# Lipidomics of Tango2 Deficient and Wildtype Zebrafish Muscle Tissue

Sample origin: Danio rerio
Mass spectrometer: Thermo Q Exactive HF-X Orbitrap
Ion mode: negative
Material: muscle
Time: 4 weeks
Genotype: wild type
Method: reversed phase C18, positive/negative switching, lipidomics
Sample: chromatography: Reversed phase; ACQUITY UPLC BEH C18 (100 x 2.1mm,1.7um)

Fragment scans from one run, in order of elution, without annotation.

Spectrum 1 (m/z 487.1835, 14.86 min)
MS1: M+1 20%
60.9497 : 6
60.9526 : 13
73.0397 : 67
85.0396 : 10
125.0110 : 6
173.0570 : 8
259.1066 : 100
301.7097 : 15
338.9871 : 8
487.1833 : 73

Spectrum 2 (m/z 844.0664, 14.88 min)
60.8605 : 26
94.2765 : 8
129.3021 : 9
172.0249 : 9
215.2823 : 22
215.3073 : 100
301.6594 : 19
375.8952 : 11

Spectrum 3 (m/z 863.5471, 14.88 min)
213.0144 : 100
247.9669 : 31
301.7012 : 66
562.0740 : 34
662.4012 : 35
796.6476 : 39

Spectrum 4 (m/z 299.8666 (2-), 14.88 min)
60.6281 : 5
68.9948 : 7
112.9848 : 25
187.9417 : 5
217.9953 : 4
218.0132 : 14
219.8449 : 20
221.8426 : 49
228.9019 : 5
242.9201 : 5
246.8702 : 9
248.8667 : 24
260.8850 : 16
261.8929 : 52
262.8824 : 31
263.8899 : 100

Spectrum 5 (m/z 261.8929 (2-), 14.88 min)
99.9248 : 13
153.8680 : 15
160.8417 : 100
162.8388 : 7
202.8876 : 6
210.8931 : 8
218.0045 : 12
219.8454 : 73
220.8535 : 6
223.8392 : 69
224.9080 : 4
225.7989 : 12
225.8353 : 20
228.9028 : 18
242.9188 : 16
243.8098 : 15
246.8691 : 30
261.8926 : 39

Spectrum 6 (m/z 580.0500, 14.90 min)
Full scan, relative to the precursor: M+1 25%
52.9336 : 1
60.9446 : 1
60.9477 : 1
151.0702 : 1
301.7037 : 2
367.0355 : 10
491.0460 : 2
559.0342 : 2
560.0460 : 2
580.0500 : 100

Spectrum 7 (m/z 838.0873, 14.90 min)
60.9455 : 86
533.6216 : 38
551.9114 : 39
585.5764 : 37
630.6111 : 40
702.2233 : 57
838.0814 : 100

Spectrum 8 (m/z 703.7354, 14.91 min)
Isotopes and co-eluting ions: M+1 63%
50.9635 : 8
60.9465 : 25
75.9446 : 8
149.8989 : 10
290.7415 : 9
504.1527 : 10
543.8936 : 10
703.7355 : 100

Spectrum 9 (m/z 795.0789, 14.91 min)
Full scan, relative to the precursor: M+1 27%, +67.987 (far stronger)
60.9422 : 69
85.9491 : 20
107.0727 : 24
213.0132 : 23
246.0169 : 21
277.0480 : 23
349.2736 : 29
702.4664 : 54
773.1642 : 24
795.0809 : 100

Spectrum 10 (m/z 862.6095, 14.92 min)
206.1747 : 23
213.0155 : 43
218.9792 : 100
291.0670 : 20
302.7375 : 21
399.9423 : 25

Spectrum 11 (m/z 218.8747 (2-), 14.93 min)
60.9447 : 24
61.9873 : 12
132.9900 : 13
158.8924 : 15
160.8413 : 100
170.9866 : 25
174.9892 : 51
175.0383 : 11
178.9928 : 43
184.8755 : 16
190.9929 : 23
198.9834 : 45
198.9993 : 55
201.8348 : 34
201.8793 : 17
202.8873 : 23
211.0702 : 9

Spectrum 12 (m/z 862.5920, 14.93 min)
193.0079 : 11
213.0144 : 100
347.0125 : 16
367.0180 : 20
387.0248 : 11
405.0172 : 4
434.0275 : 10
435.0229 : 34
580.0511 : 9
629.0438 : 4
649.0532 : 5
682.0461 : 5

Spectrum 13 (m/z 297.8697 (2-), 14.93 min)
60.8795 : 5
134.8944 : 5
215.2194 : 23
219.8455 : 46
228.9039 : 4
242.9192 : 4
246.8694 : 22
260.8849 : 30
261.8929 : 100

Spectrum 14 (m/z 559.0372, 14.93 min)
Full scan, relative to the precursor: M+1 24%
169.9181 : 2
215.1941 : 5
215.2193 : 16
539.0312 : 2
559.0358 : 100

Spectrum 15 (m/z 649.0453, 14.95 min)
53.8956 : 1
62.9012 : 1
144.1176 : 1
213.0149 : 2
218.9418 : 2
218.9671 : 3
284.2087 : 1
347.0145 : 1
367.0177 : 2
387.0265 : 2
435.0231 : 19
488.5655 : 1
501.0078 : 1
521.0250 : 1
580.0501 : 2
629.0363 : 3
649.0458 : 100

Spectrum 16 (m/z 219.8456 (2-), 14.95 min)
129.8666 : 1
160.8415 : 6
184.8755 : 1
201.8347 : 2
201.8796 : 1
202.8863 : 1
215.0135 : 3
219.8454 : 100

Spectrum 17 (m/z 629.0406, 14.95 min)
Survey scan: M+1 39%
208.1907 : 1
218.9880 : 5
289.9396 : 1
292.7438 : 1
481.0044 : 2
609.0326 : 2
629.0396 : 100

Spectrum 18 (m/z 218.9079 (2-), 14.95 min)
60.9450 : 32
61.9872 : 29
66.9524 : 12
82.6919 : 12
93.6810 : 12
99.7638 : 12
142.8966 : 12
142.9919 : 15
160.8414 : 100
170.9875 : 24
171.0042 : 15
172.8822 : 12
174.9894 : 64
175.0377 : 20
178.9921 : 48
184.8767 : 16
190.9929 : 23
198.9815 : 34
198.9996 : 45
201.8345 : 56
201.8788 : 22
202.8868 : 21

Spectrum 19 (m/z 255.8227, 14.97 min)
219.8455 : 100

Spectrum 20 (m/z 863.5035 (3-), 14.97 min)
264.2128 : 45
603.3341 : 41
657.2163 : 42
710.6021 : 73
710.7463 : 100
1495.9187 : 43

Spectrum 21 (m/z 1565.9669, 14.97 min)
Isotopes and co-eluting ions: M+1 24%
120.1403 : 51
121.4213 : 49
158.2669 : 48
301.6490 : 95
710.7152 : 100
1070.2864 : 58
1237.6790 : 54

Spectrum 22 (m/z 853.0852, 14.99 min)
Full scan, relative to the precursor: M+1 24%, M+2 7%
108.8541 : 7
131.1405 : 9
143.0256 : 8
213.0143 : 19
218.8904 : 16
218.9149 : 23
476.7581 : 8
853.0929 : 100

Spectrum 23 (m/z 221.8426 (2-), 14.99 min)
60.9465 : 1
118.8992 : 1
162.8386 : 10
176.8367 : 6
184.8768 : 1
186.8730 : 1
202.8870 : 1
203.8314 : 3
203.8765 : 1
204.8821 : 2
219.8453 : 1
221.8425 : 100

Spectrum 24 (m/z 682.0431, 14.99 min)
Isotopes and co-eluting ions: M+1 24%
143.0108 : 20
213.0141 : 44
229.0103 : 5
239.0113 : 5
453.0334 : 100
650.0536 : 8
682.0433 : 44

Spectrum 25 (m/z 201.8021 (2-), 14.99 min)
159.8931 : 5
164.8357 : 100
166.8328 : 31
201.8019 : 78
219.8456 : 4

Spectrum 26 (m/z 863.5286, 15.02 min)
60.9455 : 100
213.0137 : 74
331.0428 : 39
375.2522 : 42
608.6864 : 44
702.8462 : 64
783.7847 : 44

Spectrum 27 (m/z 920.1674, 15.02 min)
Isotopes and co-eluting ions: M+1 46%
216.9901 : 100
346.8410 : 18
397.6752 : 16
410.2522 : 15
466.6779 : 16
920.1624 : 21

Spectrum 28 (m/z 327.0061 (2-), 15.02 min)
56.7042 : 1
59.0129 : 2
60.6788 : 3
75.6450 : 2
84.3487 : 2
101.8672 : 2
140.7348 : 2
149.3342 : 2
173.1754 : 2
184.0144 : 2
199.8496 : 2
216.9805 : 14
240.9895 : 4
265.1424 : 1
266.9870 : 2
278.9865 : 3
286.9903 : 8
298.5004 : 2
307.0010 : 23
309.2426 : 3
327.0056 : 100

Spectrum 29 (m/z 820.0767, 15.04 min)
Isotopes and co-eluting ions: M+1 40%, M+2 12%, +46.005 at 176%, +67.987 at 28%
61.9876 : 12
281.2484 : 14
383.0483 : 14
820.0779 : 100

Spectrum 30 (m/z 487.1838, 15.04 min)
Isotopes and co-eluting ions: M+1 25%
73.0399 : 61
85.0399 : 9
173.0573 : 9
254.2344 : 5
259.1071 : 100
301.7050 : 12
407.0044 : 8
467.8894 : 6
487.1834 : 58

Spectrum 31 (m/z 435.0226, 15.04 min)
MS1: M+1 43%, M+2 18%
60.9511 : 2
136.9237 : 1
294.8652 : 1
327.0047 : 2
347.0109 : 2
354.9896 : 1
367.0198 : 1
374.9870 : 1
395.0021 : 1
415.0180 : 2
435.0233 : 100

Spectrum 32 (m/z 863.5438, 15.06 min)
60.9441 : 64
60.9471 : 80
100.8513 : 52
189.9331 : 47
359.3461 : 44
417.0682 : 56
482.0578 : 44
634.8481 : 47
702.3229 : 100
802.8963 : 49

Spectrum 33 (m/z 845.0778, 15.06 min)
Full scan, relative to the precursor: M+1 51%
60.9454 : 70
522.7457 : 45
666.4148 : 36
701.9448 : 38
702.0723 : 64
845.0750 : 100

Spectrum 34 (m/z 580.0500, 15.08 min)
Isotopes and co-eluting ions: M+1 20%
168.8079 : 1
170.1599 : 1
190.8123 : 1
271.8437 : 1
292.0331 : 1
325.9119 : 1
347.0276 : 1
367.0349 : 9
491.0427 : 1
559.0378 : 1
560.0419 : 2
580.0501 : 100

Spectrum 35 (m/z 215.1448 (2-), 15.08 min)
55.5206 : 7
60.5932 : 10
61.9874 : 7
93.2778 : 6
116.2639 : 6
116.9954 : 8
125.8726 : 100
126.8802 : 8
128.9950 : 17
153.1275 : 17
157.8623 : 30
159.0421 : 15
166.9920 : 37
167.0103 : 7
170.8710 : 7
171.1019 : 11
175.0001 : 6
182.8598 : 61
194.9873 : 59
195.0072 : 18
197.1191 : 15
219.0740 : 25

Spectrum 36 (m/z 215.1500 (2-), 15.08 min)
52.6035 : 6
53.2276 : 6
60.9436 : 9
116.9953 : 8
125.8725 : 100
128.9949 : 12
153.1278 : 9
157.8631 : 23
159.0420 : 8
159.7032 : 6
166.9921 : 34
167.0069 : 6
171.1025 : 10
174.9996 : 8
182.8599 : 39
185.6956 : 7
194.9870 : 47
195.0064 : 13
197.1182 : 8

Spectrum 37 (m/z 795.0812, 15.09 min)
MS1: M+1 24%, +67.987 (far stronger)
60.9407 : 35
60.9437 : 43
213.0139 : 20
334.9107 : 18
702.0663 : 33
745.6653 : 20
795.0791 : 100

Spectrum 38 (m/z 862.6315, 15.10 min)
60.9461 : 100
104.9438 : 38
116.9580 : 32
116.9675 : 33
213.0160 : 69
225.2718 : 38
259.1415 : 38
340.6978 : 39
703.0995 : 68
723.1292 : 38

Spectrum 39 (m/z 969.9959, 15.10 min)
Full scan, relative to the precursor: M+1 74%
91.1022 : 18
120.0551 : 18
215.7521 : 100
228.0473 : 19
329.2528 : 19
969.9957 : 89

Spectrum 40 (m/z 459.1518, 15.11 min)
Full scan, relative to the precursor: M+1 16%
60.9472 : 4
245.0908 : 100
459.1516 : 30

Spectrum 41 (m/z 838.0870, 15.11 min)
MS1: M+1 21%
69.9756 : 30
78.9579 : 29
86.0693 : 33
221.0325 : 33
283.2657 : 43
838.0871 : 100

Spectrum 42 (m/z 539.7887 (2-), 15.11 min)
56.7453 : 13
60.8584 : 33
99.9250 : 13
102.9476 : 37
103.9187 : 17
116.8645 : 14
118.9421 : 20
146.9376 : 84
162.9332 : 25
174.8778 : 36
187.9412 : 42
190.9279 : 47
215.2774 : 100
215.3036 : 76
218.8684 : 25
236.8803 : 34
280.8697 : 39
412.0114 : 16
471.0417 : 13
506.0347 : 15
520.0197 : 22
553.2952 : 15

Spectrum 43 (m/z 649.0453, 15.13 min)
50.9817 : 1
144.0141 : 1
213.0152 : 3
218.9601 : 5
281.0013 : 1
347.0121 : 2
367.0179 : 2
387.0288 : 1
402.4923 : 1
432.0208 : 1
434.0271 : 1
435.0226 : 21
436.0339 : 2
464.9926 : 1
501.0137 : 1
580.0488 : 3
629.0374 : 4
649.0457 : 100

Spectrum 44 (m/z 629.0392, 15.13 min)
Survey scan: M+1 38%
60.9465 : 3
214.9203 : 1
214.9509 : 2
214.9759 : 3
215.0117 : 10
215.0443 : 2
215.1268 : 1
215.1493 : 1
270.3275 : 1
271.1331 : 1
329.7151 : 1
481.0060 : 1
521.0242 : 1
573.0349 : 1
609.0363 : 2
629.0392 : 100

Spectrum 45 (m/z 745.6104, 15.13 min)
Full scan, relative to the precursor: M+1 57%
60.9408 : 56
60.9445 : 61
255.2330 : 65
281.2489 : 100
282.2533 : 90
698.1664 : 35
702.2474 : 67

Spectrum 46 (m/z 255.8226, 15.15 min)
219.8455 : 100

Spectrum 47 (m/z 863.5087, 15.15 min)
86.8702 : 9
114.9876 : 11
213.0143 : 28
215.9429 : 100
301.7043 : 10
367.0201 : 12
435.0179 : 10

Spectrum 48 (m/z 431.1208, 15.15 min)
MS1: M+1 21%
57.0083 : 5
64.9717 : 5
91.1098 : 5
173.0580 : 42
199.0373 : 71
215.9237 : 41
215.9498 : 15
231.0752 : 100
276.9841 : 5
342.9810 : 7
390.9913 : 18
411.0033 : 27
431.1227 : 15

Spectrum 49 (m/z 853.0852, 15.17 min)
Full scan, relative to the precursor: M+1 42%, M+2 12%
60.9462 : 18
86.0874 : 10
101.9253 : 10
172.1326 : 9
213.0163 : 13
286.2104 : 10
301.7050 : 20
589.5558 : 10
618.0591 : 14
701.5427 : 20
853.0848 : 100

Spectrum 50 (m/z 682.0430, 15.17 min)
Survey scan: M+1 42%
143.0105 : 20
213.0147 : 32
229.0084 : 4
239.0115 : 6
453.0339 : 100
650.0556 : 14
682.0436 : 46

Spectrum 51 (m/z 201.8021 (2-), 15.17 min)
159.8932 : 6
164.8356 : 100
166.8327 : 31
201.8018 : 84

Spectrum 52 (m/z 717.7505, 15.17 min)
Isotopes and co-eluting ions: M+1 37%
85.0071 : 18
218.9716 : 79
233.1523 : 17
255.2343 : 26
304.7101 : 18
452.6861 : 19
717.7479 : 100

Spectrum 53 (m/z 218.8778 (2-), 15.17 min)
50.1554 : 11
56.0393 : 11
60.5953 : 18
61.9873 : 31
62.9160 : 12
154.9915 : 23
157.8854 : 12
160.8416 : 100
161.8557 : 13
170.9873 : 46
172.8825 : 18
174.9895 : 98
175.0379 : 25
178.9924 : 63
179.0103 : 13
184.8760 : 17
190.9926 : 21
198.9817 : 52
198.9998 : 79
201.8346 : 50

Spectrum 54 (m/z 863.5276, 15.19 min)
60.9431 : 45
60.9460 : 100
213.0134 : 95
419.2821 : 53
574.7234 : 48
631.3787 : 43
701.8113 : 63

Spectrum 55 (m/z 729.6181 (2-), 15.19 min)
71.1782 : 47
72.4629 : 55
137.3819 : 46
176.5667 : 49
254.2066 : 55
269.2976 : 47
387.9272 : 47
587.6653 : 59
601.3687 : 53
701.9661 : 100

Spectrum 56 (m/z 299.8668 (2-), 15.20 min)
60.6562 : 4
68.9947 : 10
112.9847 : 33
134.8942 : 4
187.9417 : 5
217.3677 : 11
219.8451 : 22
221.8422 : 42
228.9028 : 5
246.8692 : 8
248.8665 : 19
260.8847 : 12
261.8929 : 45
262.8817 : 28
263.8898 : 100
299.8661 : 5

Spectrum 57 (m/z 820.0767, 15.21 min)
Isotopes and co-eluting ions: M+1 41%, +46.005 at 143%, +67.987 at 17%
61.9807 : 6
220.0406 : 7
242.9958 : 7
605.1356 : 7
820.0756 : 100

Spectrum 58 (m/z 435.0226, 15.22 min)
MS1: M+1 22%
87.0628 : 1
327.0058 : 3
347.0131 : 2
354.9833 : 1
367.0154 : 1
374.9906 : 1
395.0076 : 1
415.0217 : 3
435.0231 : 100

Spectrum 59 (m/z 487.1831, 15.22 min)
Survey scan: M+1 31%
60.9456 : 14
73.0397 : 60
79.0574 : 4
85.0395 : 7
123.1286 : 5
173.0581 : 11
259.1067 : 100
487.1830 : 52

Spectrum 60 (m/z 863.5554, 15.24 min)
60.9410 : 32
60.9464 : 100
155.8433 : 30
213.0140 : 81
299.3347 : 35
505.5094 : 35
607.5391 : 35

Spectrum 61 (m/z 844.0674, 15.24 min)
60.9455 : 100
67.0627 : 44
347.0083 : 50
449.6785 : 44
459.5121 : 43
662.4959 : 49
702.5649 : 88
789.4573 : 44

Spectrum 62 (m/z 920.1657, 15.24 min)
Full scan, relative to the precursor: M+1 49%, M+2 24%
95.1305 : 32
219.2776 : 100
443.2376 : 35
499.7443 : 36
901.3293 : 39
920.1685 : 55

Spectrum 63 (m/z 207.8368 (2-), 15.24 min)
125.8724 : 51
127.8695 : 100
157.8625 : 13
159.8595 : 28
161.8851 : 5
162.8386 : 41
163.8465 : 44
207.8368 : 7
218.0525 : 6
